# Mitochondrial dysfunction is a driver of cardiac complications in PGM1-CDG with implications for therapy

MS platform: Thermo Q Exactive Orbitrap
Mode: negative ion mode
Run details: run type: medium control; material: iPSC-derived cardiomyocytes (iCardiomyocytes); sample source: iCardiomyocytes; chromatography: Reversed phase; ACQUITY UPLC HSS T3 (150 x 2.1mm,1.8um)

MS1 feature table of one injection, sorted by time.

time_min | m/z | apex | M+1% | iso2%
29.10 | 141.017 | 1.3e7 | - | -
29.10 | 113.022 | 1.6e6 | - | -
29.10 | 475.318 | 5.2e5 | - | -
29.11 | 221.155 | 6.2e5 | - | -
29.11 | 295.227 | 2.3e6 | 16 | -
29.11 | 441.297 | 1.6e6 | 23 | -
29.11 | 308.223 | 6.3e5 | - | -
29.12 | 433.307 | 1.9e6 | 28 | -
29.12 | 493.328 | 6.1e5 | - | -
29.13 | 465.334 | 2.9e6 | 25 | -
29.14 | 434.302 | 8.6e5 | - | -
29.16 | 401.257 | 1.0e6 | - | -
29.16 | 279.163 | 5.6e5 | - | -
29.16 | 592.434 | 5.3e5 | 32 | -
29.16 | 358.249 | 4.3e5 | - | -
29.17 | 425.302 | 1.3e7 | 26 | 3
29.17 | 453.297 | 8.0e5 | - | -
29.17 | 367.296 | 5.5e5 | - | -
29.18 | 477.334 | 1.4e6 | 31 | -
29.19 | 271.228 | 4.1e6 | 18 | -
29.19 | 323.233 | 1.4e6 | 20 | -
29.19 | 426.321 | 4.7e5 | - | -
29.20 | 338.269 | 7.7e5 | - | -
29.23 | 399.286 | 2.4e6 | - | -
29.23 | 185.155 | 1.9e6 | 11 | -
29.23 | 336.254 | 1.3e6 | - | -
29.23 | 330.228 | 1.2e6 | - | -
29.23 | 409.343 | 8.9e5 | 28 | -
29.23 | 479.386 | 6.1e5 | - | -
29.23 | 234.113 | 4.6e5 | - | -
29.24 | 268.228 | 7.0e6 | 15 | -
29.24 | 312.171 | 3.6e6 | - | -
29.24 | 304.204 | 4.5e5 | - | -
29.24 | 125.061 | 4.3e5 | - | -
29.26 | 284.223 | 3.1e6 | - | -
29.28 | 258.207 | 7.2e5 | - | -
29.29 | 367.260 | 3.1e6 | - | -
29.29 | 252.160 | 2.4e6 | 14 | -
29.29 | 353.199 | 1.9e6 | 17 | -
29.29 | 325.285 | 1.5e6 | 20 | -
29.29 | 424.343 | 8.1e5 | 30 | -
29.29 | 304.228 | 3.7e5 | - | -
29.30 | 100.934 | 7.0e6 | - | -
29.30 | 116.929 | 5.8e6 | - | -
29.30 | 427.281 | 4.4e6 | 24 | -
29.30 | 385.306 | 3.1e6 | 24 | -
29.30 | 447.323 | 2.2e6 | 23 | -
29.30 | 423.286 | 1.0e6 | - | -
29.31 | 403.237 | 4.5e5 | - | -
29.33 | 380.328 | 1.1e6 | 26 | -
29.34 | 320.306 | 2.1e6 | 22 | -
29.34 | 393.311 | 5.3e5 | - | -
29.36 | 365.280 | 6.3e6 | 22 | -
29.36 | 412.270 | 2.5e6 | 19 | -
29.36 | 347.269 | 1.0e6 | 21 | -
29.36 | 309.254 | 5.5e5 | - | -
29.37 | 415.317 | 1.2e6 | 26 | -
29.37 | 293.187 | 6.0e5 | - | -
29.37 | 368.243 | 1.1e6 | - | -
29.38 | 371.291 | 1.1e7 | 22 | 2
29.38 | 180.176 | 4.9e5 | - | -
29.39 | 285.226 | 5.6e5 | - | -
29.40 | 386.290 | 3.7e6 | 24 | -
29.40 | 334.238 | 2.6e6 | 23 | -
29.41 | 397.226 | 8.4e5 | - | -
29.41 | 441.333 | 7.3e5 | - | -
29.41 | 414.333 | 6.4e5 | - | -
29.42 | 464.302 | 6.4e5 | 34 | -
29.42 | 183.139 | 4.3e5 | - | -
29.44 | 369.275 | 4.3e6 | 20 | -
29.44 | 184.134 | 5.2e5 | - | -
29.44 | 385.343 | 5.1e5 | - | -
29.44 | 469.328 | 4.5e5 | - | -
29.44 | 404.280 | 3.7e5 | - | -
29.46 | 354.312 | 4.9e5 | - | -
29.47 | 348.253 | 4.6e5 | - | -
29.47 | 269.223 | 4.2e5 | - | -
29.48 | 141.017 | 1.0e7 | - | -
29.48 | 313.238 | 8.5e5 | - | -
29.48 | 578.491 | 6.2e5 | 38 | -
29.48 | 402.276 | 5.1e5 | - | -
29.49 | 357.275 | 5.6e6 | 20 | -
29.49 | 223.170 | 7.1e5 | - | -
29.49 | 332.244 | 5.4e5 | - | -
29.49 | 361.270 | 4.9e5 | - | -
29.49 | 364.269 | 4.5e5 | - | -
29.50 | 382.259 | 7.4e5 | 23 | -
29.50 | 156.139 | 4.4e5 | - | -
29.51 | 353.280 | 2.4e6 | 23 | -
29.51 | 297.254 | 4.8e5 | - | -
29.52 | 222.314 | 3.7e6 | - | -
29.54 | 337.285 | 1.7e6 | 21 | -
29.54 | 491.349 | 5.4e5 | - | -
29.55 | 397.307 | 1.4e6 | 24 | -
29.55 | 536.407 | 8.9e5 | 32 | -
29.56 | 221.308 | 3.8e6 | - | -
29.56 | 542.454 | 5.6e5 | - | -
29.57 | 366.264 | 1.3e6 | 22 | -
29.57 | 451.354 | 9.8e5 | 33 | -
29.58 | 130.944 | 1.2e7 | - | -
29.58 | 250.145 | 2.3e6 | 16 | -
29.58 | 341.127 | 2.2e6 | - | -
29.58 | 415.354 | 1.0e6 | 26 | -
29.58 | 377.317 | 5.5e5 | - | -
29.58 | 281.106 | 4.7e5 | - | -
29.59 | 141.017 | 9.7e6 | - | -
29.59 | 221.308 | 5.2e6 | - | -
29.59 | 449.302 | 2.0e6 | 27 | -
29.59 | 529.302 | 1.7e6 | 28 | -
29.60 | 293.179 | 2.9e6 | 15 | -
29.60 | 220.302 | 1.2e6 | - | -
29.60 | 359.254 | 1.1e6 | 18 | -
29.60 | 382.295 | 4.1e5 | - | -
29.62 | 336.217 | 5.1e5 | - | -
29.63 | 430.365 | 5.5e6 | 24 | -
29.63 | 370.343 | 1.2e6 | 23 | -
29.63 | 326.187 | 2.2e6 | - | -
29.63 | 270.207 | 1.1e6 | - | -
29.63 | 262.181 | 7.7e5 | - | -
29.64 | 295.202 | 1.6e6 | 17 | -
29.64 | 466.365 | 5.2e5 | - | -
29.65 | 130.944 | 1.2e7 | - | -
29.65 | 430.329 | 1.2e6 | 21 | -
29.66 | 199.170 | 2.6e6 | 13 | -
29.67 | 352.248 | 1.7e6 | 21 | -
29.67 | 421.307 | 1.2e6 | 30 | -
29.68 | 297.243 | 2.8e6 | 22 | -
29.69 | 324.254 | 1.0e6 | - | -
29.69 | 364.321 | 3.6e5 | - | -
29.70 | 327.179 | 9.9e5 | 21 | -
29.72 | 362.254 | 3.0e6 | 20 | -
29.72 | 165.041 | 1.9e6 | - | -
29.72 | 269.187 | 6.0e5 | - | -
29.72 | 489.333 | 3.8e5 | - | -
29.73 | 439.318 | 1.2e6 | 27 | -
29.74 | 205.160 | 1.4e6 | 14 | -
29.75 | 379.296 | 1.1e6 | 22 | -
29.75 | 482.396 | 3.9e5 | - | -
29.76 | 346.249 | 1.8e6 | 23 | -
29.76 | 334.286 | 4.0e5 | - | -
29.78 | 130.944 | 1.3e7 | - | -
29.78 | 428.313 | 1.0e6 | 22 | -
29.78 | 414.286 | 9.7e5 | 23 | -
29.78 | 498.355 | 5.9e5 | - | -
29.79 | 319.227 | 6.2e5 | - | -
29.80 | 380.280 | 5.7e6 | 22 | -
29.80 | 192.139 | 9.2e5 | - | -
29.80 | 305.212 | 4.1e5 | - | -
29.81 | 213.197 | 5.6e5 | - | -
29.81 | 168.176 | 4.7e5 | - | -
29.82 | 272.223 | 3.3e6 | 15 | -
29.82 | 389.257 | 1.2e6 | 19 | 31
29.83 | 139.076 | 2.6e6 | 9 | -
29.83 | 399.286 | 1.0e6 | - | -
29.84 | 296.222 | 2.4e6 | 17 | -
29.84 | 108.996 | 1.3e6 | - | -
29.84 | 476.386 | 4.2e5 | - | -
29.84 | 212.070 | 3.7e5 | - | -
29.85 | 141.017 | 9.0e6 | - | -
29.85 | 340.248 | 1.0e6 | 22 | -
29.85 | 422.338 | 6.1e5 | - | -
29.86 | 482.360 | 4.8e5 | - | -
29.87 | 284.223 | 6.0e6 | 16 | -
29.87 | 511.376 | 3.7e5 | - | -
29.88 | 653.301 | 6.1e5 | 40 | -
29.88 | 247.170 | 5.3e5 | - | -
29.88 | 320.199 | 5.0e5 | - | -
29.88 | 400.306 | 5.1e6 | 23 | -
29.88 | 407.291 | 9.4e5 | 28 | -
29.88 | 330.228 | 9.1e5 | - | -
29.88 | 347.269 | 7.6e5 | - | -
29.89 | 429.333 | 1.7e6 | 23 | -
29.89 | 462.152 | 6.0e5 | - | -
29.89 | 475.354 | 3.9e5 | - | -
29.90 | 453.333 | 1.8e6 | 26 | -
29.91 | 130.944 | 1.2e7 | - | -
29.91 | 129.056 | 2.3e6 | - | -
29.91 | 227.213 | 7.7e5 | - | -
29.93 | 297.254 | 1.2e6 | 21 | -
29.93 | 441.297 | 1.1e6 | 23 | -
29.93 | 440.349 | 3.9e5 | - | -
29.94 | 421.379 | 2.2e6 | 29 | -
29.94 | 433.307 | 1.8e6 | 28 | -
29.94 | 337.205 | 6.1e5 | - | -
29.94 | 402.286 | 4.2e5 | - | -
29.95 | 424.343 | 1.6e6 | - | -
29.95 | 484.412 | 4.5e5 | - | -
29.95 | 301.059 | 3.9e5 | - | -
29.96 | 337.285 | 1.3e6 | - | -
29.96 | 492.381 | 4.1e5 | - | -
29.96 | 483.380 | 3.6e5 | - | -
29.97 | 130.944 | 1.1e7 | - | -
29.97 | 397.307 | 2.6e6 | 22 | -
29.97 | 335.270 | 1.2e6 | 25 | -
29.98 | 371.291 | 2.5e6 | 23 | -
29.98 | 424.306 | 9.3e5 | 25 | -
29.98 | 391.332 | 4.8e5 | - | -
29.99 | 362.269 | 6.7e5 | - | -
29.99 | 307.194 | 3.8e5 | - | -
30.01 | 550.459 | 1.1e6 | 41 | -
30.01 | 425.346 | 4.6e5 | - | -
30.05 | 485.360 | 1.1e6 | 27 | -
30.05 | 264.160 | 3.7e5 | - | -
30.06 | 339.199 | 1.2e7 | 20 | 4
30.06 | 531.318 | 5.7e5 | - | -
30.06 | 213.074 | 3.7e5 | - | -
30.07 | 505.302 | 2.0e6 | 28 | -
30.07 | 395.327 | 3.9e5 | - | -
30.08 | 461.152 | 3.7e6 | - | -
30.08 | 413.338 | 1.5e6 | 22 | -
30.08 | 483.344 | 1.3e6 | 29 | -
30.09 | 380.280 | 1.1e7 | 23 | 3
30.09 | 353.316 | 5.7e5 | - | -
30.09 | 356.235 | 5.5e5 | - | -
30.09 | 500.370 | 5.0e5 | - | -
30.10 | 401.130 | 1.6e6 | - | -
30.10 | 467.349 | 1.2e6 | 28 | -
30.10 | 320.259 | 9.0e5 | 20 | -
30.10 | 463.148 | 4.9e5 | - | -
30.10 | 269.187 | 4.8e5 | - | -
30.11 | 376.270 | 2.9e6 | 33 | 6
30.11 | 368.280 | 1.3e6 | 22 | -
30.11 | 381.231 | 4.5e5 | - | -
30.11 | 437.107 | 3.8e5 | - | -
30.13 | 449.338 | 4.3e5 | - | -
30.14 | 271.227 | 2.9e6 | 18 | 15
30.14 | 272.223 | 2.4e6 | 18 | -
30.14 | 653.301 | 6.3e5 | 35 | -
30.14 | 484.376 | 5.4e5 | - | -
30.15 | 299.233 | 4.0e6 | 19 | -
30.15 | 342.264 | 1.1e6 | 22 | -
30.15 | 212.071 | 3.7e5 | - | -
30.15 | 369.275 | 2.0e6 | 21 | -
30.15 | 424.354 | 4.0e5 | - | -
30.15 | 213.074 | 3.8e5 | - | -
30.16 | 440.386 | 3.6e5 | - | -
30.17 | 250.343 | 3.8e6 | 17 | -
30.17 | 299.258 | 1.2e6 | - | -
30.17 | 429.297 | 1.2e6 | 23 | -
30.17 | 455.328 | 7.1e5 | 28 | -
30.18 | 238.343 | 3.9e6 | 16 | -
30.18 | 234.186 | 4.1e5 | - | -
30.19 | 130.944 | 1.1e7 | - | -
30.19 | 405.287 | 2.0e6 | 24 | -
30.19 | 225.186 | 7.1e5 | - | -
30.20 | 142.124 | 4.3e6 | 8 | -
30.20 | 197.155 | 1.9e6 | - | -
30.20 | 249.336 | 1.0e6 | - | -
30.20 | 237.336 | 1.0e6 | - | -
30.20 | 386.290 | 9.1e5 | 21 | -
30.21 | 283.239 | 4.6e6 | 16 | -
30.21 | 365.280 | 2.0e6 | 22 | -
30.21 | 481.328 | 1.2e6 | 30 | -
30.21 | 376.262 | 1.1e6 | 24 | 30
30.21 | 405.311 | 6.3e5 | - | -
30.21 | 340.285 | 5.0e5 | - | -
30.21 | 465.406 | 4.6e5 | - | -
30.21 | 476.386 | 3.8e5 | - | -
30.23 | 479.385 | 4.0e5 | - | -
30.24 | 393.311 | 2.0e6 | 26 | -
30.24 | 417.210 | 7.2e5 | - | -
30.24 | 388.285 | 5.7e5 | - | -
30.25 | 493.328 | 6.9e5 | 27 | -
30.26 | 441.370 | 7.5e5 | - | -
30.26 | 442.292 | 6.6e5 | - | -
30.26 | 507.381 | 3.6e5 | - | -
30.27 | 319.227 | 1.3e6 | 22 | -
30.27 | 487.354 | 5.6e5 | 37 | -
30.27 | 382.270 | 4.5e5 | - | -
30.28 | 384.254 | 5.1e5 | - | -
30.29 | 284.223 | 6.3e6 | 16 | -
30.29 | 213.186 | 8.6e5 | - | -
30.30 | 158.119 | 1.0e7 | - | -
30.30 | 345.193 | 6.1e5 | - | -
30.31 | 371.291 | 1.1e6 | 21 | -
30.32 | 130.944 | 9.7e6 | - | -
30.32 | 416.301 | 1.9e6 | 25 | 8
30.32 | 431.312 | 1.3e6 | 29 | -
30.32 | 406.296 | 6.6e5 | - | -
30.32 | 351.253 | 6.2e5 | - | -
30.33 | 212.070 | 3.8e5 | - | -
30.33 | 220.147 | 3.6e5 | - | -
30.34 | 428.349 | 4.1e6 | 24 | -
30.35 | 114.092 | 2.5e6 | 6 | -
30.35 | 368.327 | 2.2e6 | 22 | -
30.35 | 391.274 | 1.2e6 | 18 | 34
30.35 | 426.370 | 5.9e5 | - | -
30.35 | 404.305 | 4.0e5 | - | -
30.36 | 196.171 | 2.4e6 | 12 | -
30.37 | 468.381 | 7.7e5 | 33 | -
30.38 | 481.401 | 5.8e5 | - | -
30.39 | 408.359 | 6.0e5 | 27 | -
30.40 | 354.264 | 6.2e6 | 19 | -
30.40 | 686.539 | 4.6e5 | 45 | -
30.40 | 417.333 | 1.2e6 | 24 | -
30.40 | 381.275 | 5.9e5 | - | -
30.40 | 299.270 | 3.7e5 | - | -
30.41 | 397.307 | 1.2e6 | 25 | -
30.41 | 564.475 | 4.4e5 | 42 | -
30.41 | 497.323 | 3.8e5 | - | -
30.42 | 455.349 | 5.4e5 | - | -
30.43 | 471.344 | 4.1e5 | - | -
30.44 | 415.317 | 1.3e7 | 24 | 3
30.44 | 401.302 | 1.4e6 | - | -
30.45 | 158.119 | 1.2e7 | - | -
30.45 | 366.312 | 4.9e5 | - | -
30.46 | 227.213 | 7.0e6 | 14 | -
30.46 | 427.318 | 5.3e6 | 26 | -
30.46 | 304.228 | 1.3e6 | 19 | -
30.46 | 212.070 | 4.0e5 | - | -
30.47 | 139.076 | 1.2e6 | - | -
30.48 | 403.273 | 9.4e5 | - | -
30.48 | 471.380 | 6.1e5 | 30 | -
30.49 | 159.122 | 1.2e6 | - | -
30.49 | 411.322 | 3.9e5 | - | -
30.50 | 496.412 | 2.7e6 | 32 | -
30.50 | 240.233 | 8.3e5 | - | -
30.51 | 413.374 | 5.3e6 | 23 | 3
30.51 | 248.202 | 2.4e6 | 18 | -
30.51 | 512.407 | 4.5e5 | - | -
30.51 | 745.648 | 4.0e5 | 51 | -
30.53 | 272.223 | 1.2e6 | 14 | -
30.53 | 335.270 | 1.0e6 | 22 | -
30.53 | 425.338 | 8.5e5 | - | -
30.53 | 403.296 | 7.9e5 | 27 | -
30.53 | 334.238 | 4.6e5 | - | -
30.53 | 225.197 | 4.4e5 | - | -
30.54 | 251.201 | 2.8e6 | 18 | -
30.56 | 463.317 | 1.5e6 | 29 | -
30.56 | 434.302 | 6.2e5 | - | -
30.56 | 374.280 | 3.6e5 | - | -
30.57 | 501.355 | 8.4e5 | 30 | -
30.57 | 340.285 | 4.8e5 | - | -
30.60 | 393.294 | 4.1e5 | - | -
30.61 | 421.307 | 2.8e6 | 24 | -
30.61 | 409.343 | 8.2e5 | 29 | -
30.61 | 506.379 | 7.1e5 | - | -
30.61 | 486.391 | 6.9e5 | - | -
30.61 | 123.012 | 5.8e5 | - | -
30.61 | 470.368 | 4.4e5 | - | -
30.61 | 527.463 | 4.3e5 | - | -
30.62 | 141.017 | 6.6e6 | - | -
30.62 | 373.270 | 3.8e5 | - | -
30.63 | 234.976 | 4.6e5 | - | -
30.63 | 212.070 | 4.0e5 | - | -
30.64 | 526.459 | 1.2e6 | - | -
30.64 | 452.338 | 3.8e5 | - | -
30.65 | 423.359 | 6.9e5 | 28 | -
30.65 | 486.428 | 5.2e5 | 31 | -
30.65 | 500.407 | 3.9e5 | - | -
30.67 | 378.337 | 4.5e6 | 23 | -
30.67 | 424.343 | 6.1e5 | 29 | -
30.67 | 213.186 | 4.9e5 | - | -
30.67 | 213.074 | 4.3e5 | - | -
30.68 | 172.098 | 3.0e6 | 10 | -
30.68 | 338.269 | 1.0e6 | 20 | -
30.70 | 475.168 | 3.9e5 | - | -
30.71 | 125.097 | 5.8e5 | - | -
30.71 | 324.254 | 4.4e5 | - | -
30.72 | 251.352 | 5.9e6 | - | -
30.73 | 489.277 | 3.0e6 | 37 | -
30.73 | 499.339 | 7.1e5 | 30 | -
30.74 | 250.346 | 2.3e6 | - | -
30.74 | 459.335 | 3.9e5 | - | -
30.75 | 483.380 | 2.4e6 | - | -
30.75 | 401.338 | 1.0e6 | - | -
30.75 | 403.317 | 7.6e5 | - | -
30.75 | 365.377 | 4.0e5 | - | -
30.76 | 414.314 | 8.8e5 | - | -
30.76 | 612.690 | 5.7e5 | - | -
30.76 | 239.202 | 4.5e5 | - | -
30.76 | 384.173 | 4.4e5 | - | -
30.76 | 355.259 | 4.3e5 | - | -
30.77 | 773.678 | 1.0e6 | 44 | -
30.77 | 329.402 | 4.0e5 | - | -
30.78 | 633.716 | 5.8e6 | 36 | 10
30.78 | 413.496 | 4.8e6 | - | -
30.78 | 610.675 | 2.4e6 | - | -
30.78 | 364.374 | 2.1e6 | - | -
30.78 | 432.384 | 1.1e6 | - | -
30.78 | 664.721 | 1.1e6 | 41 | -
30.78 | 290.347 | 1.1e6 | - | -
30.78 | 376.321 | 9.7e5 | 37 | -
30.78 | 593.648 | 6.5e5 | - | -
30.78 | 631.703 | 5.8e5 | - | -
30.78 | 594.680 | 5.5e5 | - | -
30.78 | 554.454 | 5.4e5 | - | -
30.78 | 292.344 | 5.1e5 | - | -
30.78 | 598.675 | 4.3e5 | - | -
30.78 | 117.925 | 3.8e5 | - | -
30.78 | 462.346 | 3.7e5 | - | -
30.79 | 600.661 | 4.9e6 | - | -
30.79 | 632.709 | 1.8e6 | - | -
30.79 | 759.663 | 1.8e6 | 47 | -
30.79 | 239.060 | 1.3e6 | - | -
30.79 | 255.557 | 8.8e5 | - | -
30.79 | 677.730 | 4.5e5 | - | -
30.79 | 749.808 | 4.3e5 | - | -
30.79 | 695.698 | 4.2e5 | - | -
30.80 | 313.385 | 9.9e6 | - | -
